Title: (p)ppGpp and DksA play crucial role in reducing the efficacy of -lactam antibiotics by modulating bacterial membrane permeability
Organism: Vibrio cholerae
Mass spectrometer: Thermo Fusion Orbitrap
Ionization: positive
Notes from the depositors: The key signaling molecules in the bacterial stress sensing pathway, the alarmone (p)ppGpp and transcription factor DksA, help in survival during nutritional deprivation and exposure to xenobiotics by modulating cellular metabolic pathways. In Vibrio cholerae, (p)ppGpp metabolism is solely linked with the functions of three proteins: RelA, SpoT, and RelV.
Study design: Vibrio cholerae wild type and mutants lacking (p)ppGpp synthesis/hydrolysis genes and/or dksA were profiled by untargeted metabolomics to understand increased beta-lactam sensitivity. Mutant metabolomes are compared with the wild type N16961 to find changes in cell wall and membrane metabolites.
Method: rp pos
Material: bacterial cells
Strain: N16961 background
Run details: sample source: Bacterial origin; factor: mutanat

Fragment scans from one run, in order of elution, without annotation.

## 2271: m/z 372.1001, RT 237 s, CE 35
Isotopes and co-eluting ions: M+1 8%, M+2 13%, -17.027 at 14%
61.0107 (3), 73.0472 (100), 74.0468 (16), 74.0505 (12), 79.0214 (3), 91.0578 (78), 92.0572 (16), 92.0610 (7), 121.9442 (2), 129.0547 (3), 129.1628 (2), 167.0557 (4), 267.0005 (3), 268.0003 (5), 268.9792 (13), 269.9791 (17), 285.0106 (37), 286.0108 (61), 300.0620 (5), 355.0716 (8), 356.0715 (64), 357.0674 (2)

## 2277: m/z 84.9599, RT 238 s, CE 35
54.1993 (100), 55.7781 (94), 65.7239 (96), 68.7996 (93), 74.6359 (87), 76.1715 (95)

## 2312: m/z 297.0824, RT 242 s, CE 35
73.0472 (70), 91.0576 (39), 138.0119 (13), 265.0201 (15), 267.0006 (84), 281.0524 (66), 283.0316 (100)

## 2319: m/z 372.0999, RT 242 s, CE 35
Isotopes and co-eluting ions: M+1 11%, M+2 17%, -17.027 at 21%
50.9217 (3), 61.0107 (5), 73.0472 (100), 74.0468 (14), 74.0505 (13), 88.0809 (3), 91.0578 (85), 92.0572 (12), 92.0610 (9), 149.0454 (3), 268.0002 (4), 268.9792 (13), 269.9792 (19), 285.0107 (44), 286.0109 (70), 299.0628 (5), 300.0638 (6), 303.0212 (4), 303.8482 (3), 304.0225 (4), 355.0709 (15), 356.0718 (68)

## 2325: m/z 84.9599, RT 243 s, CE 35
50.1279 (90), 50.8825 (91), 69.3429 (100)

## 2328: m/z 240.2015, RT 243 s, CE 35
54.5886 (85), 58.9763 (83), 79.5751 (91), 80.8066 (95), 82.5196 (100), 89.7831 (93), 163.8347 (89), 199.2314 (91)

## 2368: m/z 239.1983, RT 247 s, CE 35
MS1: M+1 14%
73.0471 (27), 239.1990 (100)

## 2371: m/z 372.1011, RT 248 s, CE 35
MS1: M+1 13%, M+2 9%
61.0107 (6), 62.9900 (4), 71.0859 (3), 73.0472 (94), 74.0468 (18), 74.0504 (11), 75.0263 (4), 91.0578 (100), 92.0571 (12), 92.0609 (9), 101.0471 (3), 129.0549 (3), 238.1763 (3), 266.9993 (3), 268.0005 (3), 268.9797 (19), 269.9793 (21), 285.0108 (46), 286.0108 (65), 300.0632 (6), 355.0714 (11), 356.0717 (81)

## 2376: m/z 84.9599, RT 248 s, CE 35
56.5243 (100), 64.7581 (83), 65.6465 (86)

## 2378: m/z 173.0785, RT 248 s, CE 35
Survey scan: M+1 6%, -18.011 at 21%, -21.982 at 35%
66.0177 (39), 67.0545 (91), 71.9091 (31), 80.0218 (34), 94.0257 (29), 95.0859 (100), 173.0792 (46)

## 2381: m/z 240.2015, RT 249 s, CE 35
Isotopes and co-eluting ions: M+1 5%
149.9683 (70), 149.9938 (87), 150.0017 (100), 166.1183 (70), 168.0327 (66), 169.1737 (73), 171.1367 (80), 196.0512 (97)

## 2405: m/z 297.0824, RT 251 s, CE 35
50.0217 (14), 69.0387 (14), 73.0470 (39), 91.0576 (41), 111.1086 (15), 114.0222 (14), 125.0116 (15), 175.9785 (13), 225.0434 (34), 267.0008 (73), 281.0516 (100), 283.0319 (74)

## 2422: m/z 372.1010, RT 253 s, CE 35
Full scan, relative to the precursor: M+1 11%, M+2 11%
61.0107 (3), 65.9693 (3), 73.0472 (100), 74.0468 (15), 74.0504 (6), 75.0263 (3), 91.0578 (83), 92.0572 (14), 92.0610 (6), 126.9354 (2), 129.0551 (3), 167.0560 (3), 268.0000 (5), 268.9793 (13), 269.9789 (18), 284.0309 (3), 285.0105 (35), 286.0108 (62), 300.0629 (6), 336.2172 (2), 355.0712 (8), 356.0719 (56)

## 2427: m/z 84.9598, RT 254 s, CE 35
52.0525 (100), 62.2121 (88), 65.2380 (96), 67.6399 (98)

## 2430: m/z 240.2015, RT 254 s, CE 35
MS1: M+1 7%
50.0464 (88), 82.0375 (81), 117.0849 (100), 122.8412 (88), 154.8546 (88), 209.0265 (88)

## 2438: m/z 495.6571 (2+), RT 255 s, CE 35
52.9070 (4), 72.0812 (23), 115.0330 (4), 136.0623 (100), 141.0486 (4), 173.5347 (6), 184.0905 (7), 186.1063 (6), 212.0861 (6), 257.1804 (10), 283.1603 (8), 381.2439 (9), 410.0272 (8), 412.2371 (13), 428.0381 (37), 483.3127 (31), 484.3170 (6), 492.2056 (8), 495.6588 (20), 508.0062 (22), 563.2791 (23), 564.2842 (7)

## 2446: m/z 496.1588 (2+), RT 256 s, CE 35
57.7153 (5), 72.0811 (23), 115.0329 (6), 136.0623 (100), 173.5473 (11), 186.1064 (6), 217.4252 (5), 257.1805 (13), 283.1595 (8), 318.9985 (5), 381.2452 (8), 410.0289 (10), 412.2390 (8), 428.0393 (36), 429.0409 (9), 432.3165 (6), 483.3123 (18), 484.3165 (9), 496.1607 (5), 508.0045 (20), 563.2795 (20), 922.8591 (6)

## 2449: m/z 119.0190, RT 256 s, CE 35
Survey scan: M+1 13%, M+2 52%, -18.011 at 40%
50.2574 (75), 54.5880 (80), 57.4768 (83), 61.7648 (74), 63.2634 (83), 64.2025 (75), 68.9824 (100), 87.4424 (79), 101.2387 (78), 105.5986 (79), 107.8312 (79)

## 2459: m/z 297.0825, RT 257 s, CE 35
69.0700 (25), 73.0470 (94), 91.0576 (55), 117.1594 (24), 128.9384 (21), 225.0441 (36), 266.9999 (100), 281.0523 (91), 283.0311 (92)

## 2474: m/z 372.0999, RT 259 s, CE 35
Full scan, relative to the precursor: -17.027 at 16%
61.0106 (5), 73.0472 (100), 74.0469 (15), 74.0504 (10), 91.0578 (84), 92.0572 (12), 92.0611 (8), 101.0601 (3), 111.0443 (4), 129.0552 (5), 147.0663 (3), 167.0559 (3), 212.1278 (3), 245.9556 (3), 268.9793 (13), 269.9789 (19), 285.0108 (41), 286.0109 (63), 299.0636 (3), 300.0644 (5), 355.0708 (9), 356.0718 (71)

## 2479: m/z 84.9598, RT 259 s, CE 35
56.9650 (97), 57.6987 (80), 59.0819 (100), 66.8755 (97)

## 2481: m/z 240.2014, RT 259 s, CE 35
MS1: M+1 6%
58.4943 (71), 64.8420 (69), 84.5503 (81), 88.6255 (78), 105.5360 (80), 113.2114 (82), 140.4703 (70), 161.3135 (76), 162.8625 (100), 178.3939 (76), 236.3234 (77)

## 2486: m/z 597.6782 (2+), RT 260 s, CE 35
97.0289 (50), 126.0555 (14), 128.0711 (16), 138.0556 (100), 144.0661 (20), 168.0662 (22), 173.0927 (57), 186.0768 (21), 239.1035 (14), 284.1251 (7), 302.1358 (26), 329.1355 (5), 333.1780 (8), 373.1732 (10), 395.6785 (53), 396.1800 (16), 405.0110 (9), 445.1944 (11), 462.2213 (12), 516.2321 (24), 605.2805 (35), 606.2829 (8)

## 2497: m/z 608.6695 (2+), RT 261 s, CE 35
97.0289 (7), 128.0712 (11), 138.0555 (10), 173.0926 (33), 200.9331 (24), 216.9879 (6), 239.1032 (9), 249.0489 (13), 296.9551 (8), 302.1357 (19), 329.0156 (14), 333.1778 (5), 347.0265 (15), 373.1725 (5), 426.9930 (100), 427.9966 (6), 445.1953 (6), 462.2215 (6), 516.2318 (11), 605.2808 (15), 701.3047 (4), 790.3500 (8)

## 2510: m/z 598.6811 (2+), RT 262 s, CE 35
97.0289 (54), 126.0554 (18), 128.0712 (21), 138.0555 (100), 139.0588 (14), 144.0659 (16), 168.0662 (22), 173.0927 (53), 174.0960 (10), 186.0766 (17), 239.1034 (15), 302.1360 (25), 333.1784 (9), 395.6782 (19), 396.1799 (30), 396.6807 (15), 462.2209 (12), 516.2308 (18), 517.2350 (11), 605.2806 (21), 606.2844 (19), 607.2871 (9)

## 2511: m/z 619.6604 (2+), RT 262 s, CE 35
57.9127 (4), 97.0288 (6), 173.0927 (7), 173.5492 (6), 200.9332 (23), 216.9881 (4), 222.9146 (6), 227.0653 (4), 249.0488 (10), 296.9545 (6), 329.0159 (14), 347.0262 (13), 350.9967 (4), 426.9929 (100), 427.9969 (6), 448.9756 (26), 452.1661 (7), 627.2632 (4), 790.3519 (4), 812.3312 (25), 813.3328 (6), 1163.4651 (4)

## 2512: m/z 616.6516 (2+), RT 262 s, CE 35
138.0554 (52), 140.9160 (7), 144.0659 (7), 168.0664 (8), 173.0918 (10), 186.0767 (11), 286.5981 (9), 313.5166 (8), 322.1166 (10), 379.1333 (17), 381.8316 (8), 414.6519 (100), 415.1533 (24), 442.9660 (21), 467.2926 (7), 595.9651 (9), 605.2777 (7), 616.6506 (13), 643.2274 (7), 669.8588 (8), 697.2625 (8), 1101.6865 (8)

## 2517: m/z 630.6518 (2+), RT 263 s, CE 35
68.0382 (7), 149.9745 (9), 149.9908 (10), 149.9987 (8), 173.5458 (20), 177.1291 (7), 222.9148 (18), 229.6609 (7), 255.1005 (8), 266.3665 (7), 347.0263 (9), 350.9976 (18), 372.8274 (8), 426.9937 (14), 448.9750 (100), 617.1977 (11), 676.0415 (7), 700.3345 (8), 728.7450 (8), 737.1046 (8), 812.3271 (17), 1198.7130 (8)

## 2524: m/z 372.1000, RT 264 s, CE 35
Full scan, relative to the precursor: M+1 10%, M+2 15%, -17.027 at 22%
61.0107 (4), 73.0472 (100), 74.0468 (18), 74.0504 (11), 75.0263 (5), 91.0578 (86), 92.0572 (11), 92.0610 (9), 149.0453 (4), 153.0859 (3), 167.0556 (5), 267.0002 (5), 268.0006 (5), 268.9793 (20), 269.9792 (24), 285.0105 (41), 286.0108 (64), 299.0631 (3), 300.0623 (5), 322.0494 (3), 355.0711 (10), 356.0718 (65)

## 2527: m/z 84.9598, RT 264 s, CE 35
51.7646 (67), 56.6459 (71), 56.9651 (100), 72.1634 (78)

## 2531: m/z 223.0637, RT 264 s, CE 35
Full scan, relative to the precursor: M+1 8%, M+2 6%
57.0701 (14), 62.0506 (11), 63.8928 (9), 64.0915 (10), 68.9564 (9), 73.0472 (19), 87.1120 (9), 91.0575 (14), 130.1731 (12), 149.0238 (19), 209.0123 (100), 223.0642 (26)

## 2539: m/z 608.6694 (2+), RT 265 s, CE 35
97.0285 (7), 128.0712 (12), 138.0551 (10), 173.0926 (39), 200.9331 (23), 216.9876 (6), 239.1030 (9), 249.0490 (12), 296.9538 (13), 301.1410 (5), 302.1356 (14), 329.0157 (9), 333.1782 (6), 347.0267 (12), 373.1724 (6), 426.9928 (100), 427.9959 (7), 462.2213 (6), 516.2334 (12), 605.2798 (14), 701.3031 (5), 790.3499 (6)

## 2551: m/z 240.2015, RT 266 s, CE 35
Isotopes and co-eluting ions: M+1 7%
149.9654 (71), 149.9736 (71), 149.9823 (86), 149.9976 (87), 150.0072 (100), 150.0142 (100), 152.9910 (74), 177.0041 (84), 228.1644 (65)

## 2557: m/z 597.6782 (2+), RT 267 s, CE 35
97.0289 (47), 98.0603 (6), 126.0555 (16), 128.0712 (15), 138.0555 (100), 139.0588 (8), 144.0662 (21), 168.0662 (27), 173.0927 (55), 186.0767 (27), 239.1033 (16), 302.1359 (28), 333.1787 (10), 373.1726 (9), 395.6785 (56), 396.1791 (19), 405.0108 (8), 445.1948 (10), 462.2217 (15), 516.2323 (25), 605.2800 (40), 606.2824 (9)

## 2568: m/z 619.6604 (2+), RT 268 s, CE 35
56.8839 (8), 88.9898 (7), 127.2844 (9), 128.7491 (8), 138.0553 (8), 142.8236 (8), 149.9646 (8), 149.9814 (9), 149.9982 (8), 172.6126 (8), 173.5355 (25), 195.1635 (8), 200.9327 (24), 216.9883 (9), 249.0484 (9), 329.0158 (13), 347.0259 (16), 397.3253 (8), 426.9927 (100), 448.9745 (27), 570.5096 (8), 812.3297 (27)

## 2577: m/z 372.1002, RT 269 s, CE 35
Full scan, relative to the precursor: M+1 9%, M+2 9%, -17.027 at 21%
61.0107 (5), 63.9560 (3), 68.9404 (3), 70.0653 (8), 73.0472 (100), 74.0466 (13), 74.0505 (14), 91.0578 (86), 92.0572 (12), 92.0610 (8), 149.0453 (3), 167.0556 (4), 226.0433 (4), 268.0006 (8), 268.9790 (13), 269.9787 (25), 285.0106 (40), 286.0107 (63), 300.0639 (7), 307.0466 (4), 355.0709 (10), 356.0715 (68)

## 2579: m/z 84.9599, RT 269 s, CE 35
68.9013 (86), 75.0063 (100)

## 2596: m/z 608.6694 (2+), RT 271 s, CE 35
97.0286 (6), 128.0710 (7), 138.0553 (9), 173.0925 (31), 192.3389 (4), 200.9329 (21), 216.9876 (5), 239.1041 (7), 249.0489 (11), 296.9550 (10), 302.1358 (13), 314.9661 (5), 329.0158 (15), 333.1778 (5), 347.0258 (13), 373.1731 (5), 426.9930 (100), 427.9978 (7), 516.2307 (6), 605.2819 (9), 664.0004 (4), 790.3500 (5)

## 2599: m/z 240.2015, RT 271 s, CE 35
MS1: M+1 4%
66.8835 (100), 136.0495 (88), 151.8666 (84), 156.8821 (87), 217.1055 (88), 240.2016 (92)

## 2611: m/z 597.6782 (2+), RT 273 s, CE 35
97.0289 (48), 98.0603 (8), 126.0552 (11), 128.0712 (16), 138.0555 (100), 139.0589 (7), 144.0663 (20), 168.0661 (29), 173.0927 (60), 186.0765 (22), 239.1033 (11), 302.1356 (29), 333.1772 (9), 373.1726 (9), 395.6778 (52), 396.1791 (14), 405.0115 (9), 445.1944 (9), 462.2209 (13), 516.2320 (28), 605.2793 (35), 606.2830 (10)

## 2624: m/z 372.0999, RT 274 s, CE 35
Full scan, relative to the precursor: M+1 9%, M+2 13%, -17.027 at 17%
73.0472 (89), 74.0466 (13), 74.0504 (6), 77.8949 (3), 91.0578 (100), 92.0572 (13), 92.0609 (7), 146.8331 (3), 149.0450 (3), 182.8811 (3), 194.7967 (3), 214.8614 (3), 217.8316 (3), 268.0000 (5), 268.9788 (13), 269.9794 (20), 284.0327 (4), 285.0107 (37), 286.0107 (63), 288.0229 (3), 355.0711 (9), 356.0716 (60)

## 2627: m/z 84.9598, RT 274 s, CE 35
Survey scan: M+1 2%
50.3542 (86), 51.6070 (82), 51.9621 (85), 58.3642 (80), 58.6833 (89), 62.3782 (95), 63.9588 (87), 66.8624 (100), 73.2107 (90)

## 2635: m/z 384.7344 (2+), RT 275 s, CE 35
56.1466 (21), 70.0654 (65), 76.7424 (17), 80.5287 (17), 84.0811 (41), 86.0967 (60), 92.4896 (15), 96.9363 (15), 104.5206 (15), 116.0709 (43), 129.1027 (23), 138.7630 (14), 144.1815 (15), 168.2999 (15), 305.5834 (14), 311.8741 (15), 328.1932 (50), 384.7371 (100), 430.9705 (14), 484.6879 (15), 741.1358 (19)

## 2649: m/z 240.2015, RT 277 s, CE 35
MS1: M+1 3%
61.9211 (71), 76.9535 (77), 110.8957 (72), 173.7843 (73), 240.2026 (100)

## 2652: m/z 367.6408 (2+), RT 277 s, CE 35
83.0607 (11), 84.0448 (61), 95.7726 (8), 102.0556 (45), 107.6087 (8), 130.0505 (40), 143.3390 (8), 145.5530 (10), 148.0610 (18), 165.0718 (9), 168.0663 (21), 209.2637 (8), 214.0713 (13), 216.1139 (100), 217.1171 (18), 225.3442 (10), 307.0995 (8), 345.1571 (22), 379.4606 (9), 382.2844 (9), 458.1797 (11), 474.1997 (23)

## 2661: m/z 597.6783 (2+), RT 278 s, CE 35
61.7123 (7), 97.0288 (54), 126.0552 (11), 128.0710 (21), 138.0555 (100), 144.0661 (26), 168.0659 (22), 173.0927 (63), 186.0767 (24), 239.1038 (14), 284.1267 (6), 302.1358 (29), 333.1783 (13), 373.1735 (9), 395.6790 (52), 396.1802 (14), 445.1950 (9), 462.2214 (10), 498.2222 (6), 516.2303 (23), 605.2815 (33), 606.2787 (9)

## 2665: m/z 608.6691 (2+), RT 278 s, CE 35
63.2683 (7), 66.8612 (8), 73.1694 (8), 80.7015 (7), 128.0709 (11), 138.0548 (9), 173.0925 (31), 200.9330 (19), 233.6579 (7), 239.1030 (13), 249.0488 (13), 256.2244 (8), 302.1358 (22), 329.0155 (19), 347.0255 (13), 373.1719 (9), 426.9931 (100), 457.3517 (7), 515.7916 (8), 605.2780 (19), 775.6671 (8), 1099.7794 (8)

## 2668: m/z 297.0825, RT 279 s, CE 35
63.9190 (24), 73.0470 (100), 170.8885 (22), 266.9997 (74), 281.0520 (91), 283.0313 (80)

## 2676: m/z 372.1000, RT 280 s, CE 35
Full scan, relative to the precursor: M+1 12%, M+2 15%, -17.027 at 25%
61.0107 (6), 73.0472 (100), 74.0466 (11), 74.0504 (5), 75.0264 (4), 91.0578 (93), 92.0572 (14), 92.0609 (9), 149.0454 (4), 157.9355 (3), 160.1915 (4), 268.9792 (12), 269.9795 (20), 285.0104 (48), 286.0107 (71), 300.0633 (7), 340.0417 (3), 355.0714 (9), 356.0718 (57)

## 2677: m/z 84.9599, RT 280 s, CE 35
52.1705 (90), 53.1378 (75), 55.8231 (82), 56.9650 (97), 59.0230 (88), 60.2390 (91), 66.0342 (100), 77.3427 (79), 81.7046 (87)

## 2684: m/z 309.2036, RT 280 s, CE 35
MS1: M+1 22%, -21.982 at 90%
63.9844 (17), 83.0020 (24), 106.1233 (21), 199.0050 (18), 309.2048 (100)

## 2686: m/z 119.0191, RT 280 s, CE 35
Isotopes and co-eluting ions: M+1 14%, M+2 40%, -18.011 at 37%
86.9930 (79), 91.0546 (77), 105.0038 (100), 106.1059 (53), 111.1393 (57)

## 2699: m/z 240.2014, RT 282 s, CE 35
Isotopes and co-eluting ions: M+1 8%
52.0777 (85), 67.9652 (87), 136.8282 (88), 173.9217 (95), 181.8267 (100)

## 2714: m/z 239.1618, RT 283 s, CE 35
57.0701 (36), 108.9763 (33), 239.1625 (100)

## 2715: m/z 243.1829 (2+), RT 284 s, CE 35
50.1104 (7), 57.0701 (15), 62.0604 (10), 67.0543 (7), 81.0703 (32), 84.0811 (18), 85.0652 (23), 95.0858 (7), 102.0918 (100), 123.1173 (27), 145.0498 (14), 173.1233 (8), 193.1392 (59), 193.6408 (7), 202.1081 (54), 215.1524 (6), 215.6537 (6), 243.1840 (34), 302.1971 (12), 324.2186 (7), 345.2400 (27), 441.6619 (6)

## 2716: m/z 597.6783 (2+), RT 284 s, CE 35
97.0288 (69), 126.0555 (12), 128.0710 (11), 138.0556 (100), 144.0659 (28), 168.0660 (21), 173.0926 (68), 186.0767 (20), 189.3476 (9), 239.1034 (19), 302.1353 (19), 333.1778 (15), 366.3701 (9), 373.1733 (13), 395.6784 (73), 396.1808 (14), 405.0111 (12), 516.2308 (37), 605.2796 (35), 770.6789 (10), 917.5022 (9), 925.7169 (9)

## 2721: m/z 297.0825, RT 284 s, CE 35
56.9550 (17), 66.8899 (16), 73.0470 (62), 89.9999 (18), 91.0578 (39), 123.1171 (23), 149.9592 (19), 149.9750 (16), 149.9830 (25), 267.0002 (100), 281.0529 (49), 283.0315 (66)

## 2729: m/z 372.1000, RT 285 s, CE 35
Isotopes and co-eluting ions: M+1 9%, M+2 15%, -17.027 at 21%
63.9774 (4), 73.0472 (100), 74.0468 (21), 74.0504 (8), 75.0263 (6), 91.0579 (87), 92.0572 (10), 92.0610 (10), 101.0597 (4), 105.0734 (4), 147.0650 (4), 167.0556 (5), 220.7744 (4), 268.0005 (7), 268.9790 (14), 269.9793 (22), 285.0106 (38), 286.0106 (65), 299.0634 (5), 300.0632 (6), 355.0704 (8), 356.0713 (64)

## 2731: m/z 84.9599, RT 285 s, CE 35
50.4686 (100)

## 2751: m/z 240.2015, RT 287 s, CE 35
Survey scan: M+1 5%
50.7664 (60), 66.3117 (56), 66.8699 (56), 76.2999 (57), 81.6423 (65), 104.1900 (65), 109.4980 (64), 123.2761 (57), 170.8554 (59), 183.5526 (65), 219.2454 (59), 240.2029 (100)

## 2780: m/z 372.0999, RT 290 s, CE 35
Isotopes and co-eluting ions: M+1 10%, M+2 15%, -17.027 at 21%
73.0472 (100), 74.0466 (14), 74.0504 (11), 91.0578 (79), 92.0572 (13), 92.0610 (11), 111.0446 (5), 148.0389 (4), 268.9792 (18), 269.9792 (23), 285.0107 (40), 286.0105 (52), 300.0624 (6), 303.0193 (4), 355.0711 (12), 356.0718 (57)

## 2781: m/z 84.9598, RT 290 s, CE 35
52.3290 (83), 53.3694 (81), 54.9805 (90), 55.4947 (100), 56.0198 (77), 56.9807 (76), 58.7166 (82)

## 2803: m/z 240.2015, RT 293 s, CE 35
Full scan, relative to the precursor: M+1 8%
63.9997 (45), 64.0952 (51), 91.0008 (44), 140.1386 (51), 193.1300 (51), 240.2022 (100)
